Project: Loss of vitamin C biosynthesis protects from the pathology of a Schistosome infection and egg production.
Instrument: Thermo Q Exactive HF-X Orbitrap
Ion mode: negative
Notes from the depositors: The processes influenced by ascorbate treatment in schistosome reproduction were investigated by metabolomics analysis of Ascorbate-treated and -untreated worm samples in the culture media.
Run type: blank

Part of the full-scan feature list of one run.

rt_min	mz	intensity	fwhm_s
9.90	140.986	7.3e4	7
9.90	155.071	7.0e4	70
9.92	168.989	1.6e6	9
9.92	154.947	5.4e5	39
9.92	94.982	7.5e4	15
9.93	165.015	5.0e5	18
9.93	210.932	4.4e5	43
9.93	121.054	1.8e5	30
9.93	165.031	9.6e4	23
9.93	192.981	8.2e4	7
9.93	239.140	7.2e4	21
9.93	132.868	7.0e4	46
9.95	101.024	1.4e6	27
9.95	121.033	8.8e4	13
9.97	375.116	5.2e5	15
9.97	164.979	4.6e5	6
9.97	121.004	1.5e5	6
9.97	288.909	7.3e4	49
9.99	165.058	5.3e5	7
9.99	170.833	2.3e5	40
9.99	255.225	1.4e5	30
10.03	155.038	7.9e4	29
10.03	203.023	7.2e4	44
10.05	165.059	5.4e5	8
10.05	165.023	4.5e5	36
10.05	168.836	1.5e5	24
10.05	276.932	1.2e5	43
10.05	235.954	1.0e5	40
10.05	189.004	9.5e4	10
10.07	165.022	6.1e5	5
10.07	164.980	5.7e5	15
10.07	165.025	1.6e5	25
10.07	147.030	1.4e5	30
10.07	77.040	1.2e5	14
10.07	172.830	8.6e4	37
10.07	130.957	7.6e4	46
10.09	165.024	3.6e5	22
10.09	345.094	1.1e5	14
10.09	165.028	8.6e4	7
10.09	154.966	7.5e4	9
10.11	74.025	6.6e5	105
10.11	164.979	3.4e5	6
10.11	328.925	1.7e5	28
10.11	220.945	1.5e5	40
10.11	209.934	1.2e5	40
10.13	262.955	1.4e5	52
10.13	236.065	1.1e5	36
10.15	165.015	3.1e5	21
10.15	155.037	7.0e4	13
10.17	236.023	3.2e5	14
10.17	181.009	2.4e5	66
10.17	283.257	8.9e4	18
10.17	165.032	8.0e4	15
10.17	336.131	7.7e4	18
10.17	140.986	7.4e4	21
10.17	328.984	7.2e4	28
10.19	258.921	2.1e5	67
10.19	255.157	1.7e5	40
10.19	340.924	1.2e5	18
10.19	255.241	1.2e5	23
10.19	176.044	1.1e5	17
10.20	270.003	9.6e4	59
10.20	297.070	8.0e4	15
10.22	165.058	4.0e5	5
10.22	154.065	1.5e5	44
10.24	96.960	8.4e5	5
10.24	246.981	1.7e5	28
10.24	198.954	1.5e5	70
10.26	119.059	1.6e5	32
10.26	165.007	1.1e5	14
10.26	165.035	7.8e4	31
10.26	127.040	7.7e4	21
10.28	195.906	1.7e5	34
10.28	406.902	1.5e5	43
10.28	362.121	1.3e5	7
10.28	139.007	1.3e5	44
10.28	250.948	9.9e4	22
10.30	194.906	1.1e6	38
10.30	261.073	7.6e5	5
10.30	440.132	5.6e5	6
10.30	272.883	3.9e5	7
10.30	191.020	3.1e5	12
10.30	165.015	2.8e5	13
10.30	348.105	2.0e5	7
10.30	336.899	1.6e5	68
10.30	243.062	1.2e5	6
10.30	339.200	1.1e5	39
10.30	298.922	1.1e5	8
10.30	287.001	7.2e4	6
10.32	288.950	7.0e5	7
10.32	210.972	3.4e5	8
10.32	366.927	2.0e5	6
10.32	287.953	1.9e5	8
10.32	200.986	1.8e5	8
10.32	219.563	1.7e5	13
10.32	289.949	1.1e5	6
10.32	282.948	1.1e5	9
10.32	538.099	1.0e5	6
10.32	271.925	8.8e4	5
10.32	172.970	8.2e4	27
10.32	358.850	7.7e4	7
10.32	315.254	7.6e4	68
10.34	88.988	1.5e6	12
10.34	270.925	8.6e5	7
10.34	254.911	2.7e5	10
10.34	348.903	2.3e5	5
10.34	330.892	2.3e5	8
10.34	270.939	2.2e5	8
10.34	253.914	2.2e5	7
10.34	272.922	1.4e5	6
10.34	94.993	9.0e4	18
10.34	294.993	8.2e4	7
10.34	132.995	8.0e4	10
10.36	155.004	3.3e5	30
10.36	260.873	2.4e5	7
10.36	158.009	1.5e5	14
10.36	296.922	1.1e5	5
10.36	239.060	1.0e5	23
10.36	292.821	9.6e4	7
10.38	218.944	5.9e5	8
10.38	494.764	1.1e5	12
10.38	88.990	1.1e5	10
10.38	121.039	1.0e5	8
10.40	168.981	3.9e5	16
10.40	312.894	1.2e5	17
10.40	270.216	7.5e4	21
10.42	255.237	4.1e5	14
10.42	225.421	2.1e5	13
10.42	76.970	1.8e5	37
10.42	156.927	1.2e5	12
10.42	373.056	8.8e4	7
10.42	136.891	8.6e4	8
10.42	320.883	7.4e4	8
10.44	314.877	2.8e5	8
10.44	259.839	2.4e5	9
10.44	96.009	1.6e5	20
10.44	191.056	1.2e5	17
10.44	172.106	1.2e5	15
10.44	198.927	1.1e5	9
10.44	354.829	9.3e4	9
10.44	97.212	8.6e4	13
10.45	118.942	1.2e6	15
10.45	232.883	1.2e6	13
10.45	176.917	1.2e6	12
10.45	97.959	8.9e5	12
10.45	79.957	8.5e5	13
10.45	352.833	5.4e5	12
10.45	456.808	5.0e5	10
10.45	178.963	3.6e5	16
10.45	254.894	3.5e5	9
10.45	134.916	3.2e5	13
10.45	225.420	2.2e5	12
10.45	178.913	1.5e5	9
10.45	474.778	1.5e5	9
10.45	114.936	1.4e5	17
10.45	330.851	1.2e5	8
10.45	434.826	1.1e5	9
10.45	98.974	1.1e5	12
10.45	96.709	7.8e4	12
10.45	180.067	7.4e4	15
10.45	390.788	7.0e4	15
10.47	195.927	8.4e5	10
10.47	472.782	6.1e5	10
10.47	488.756	2.8e5	8
10.47	308.048	1.9e5	13
10.47	198.919	1.4e5	9
10.47	218.886	1.3e5	8
10.47	450.800	1.3e5	10
10.47	330.842	1.2e5	8
10.47	712.680	1.1e5	7
10.47	180.981	1.1e5	14
10.47	98.937	1.0e5	14
10.47	458.804	1.0e5	9
10.47	292.895	9.7e4	8
10.47	180.890	8.5e4	9
10.47	241.181	8.4e4	9
10.47	151.061	8.2e4	14
10.47	368.807	7.4e4	14
10.49	336.859	1.1e6	10
10.49	194.876	7.0e5	12
10.49	194.933	4.3e5	10
10.49	218.905	3.8e5	13
10.49	236.884	2.3e5	10
10.49	608.704	1.9e5	8
10.49	576.757	1.3e5	12
10.49	338.855	1.3e5	9
10.49	185.155	1.1e5	6
10.49	95.952	1.1e5	13
10.49	234.879	1.0e5	12
10.49	180.942	9.7e4	13
10.49	283.175	9.5e4	25
10.49	262.987	9.2e4	13
10.49	111.947	8.1e4	9
10.49	148.044	7.7e4	20
10.51	196.885	5.4e5	14
10.51	592.731	2.7e5	10
10.51	175.937	2.5e5	16
10.51	300.491	8.7e4	20
10.53	238.891	2.9e5	15
10.53	176.933	1.9e5	15
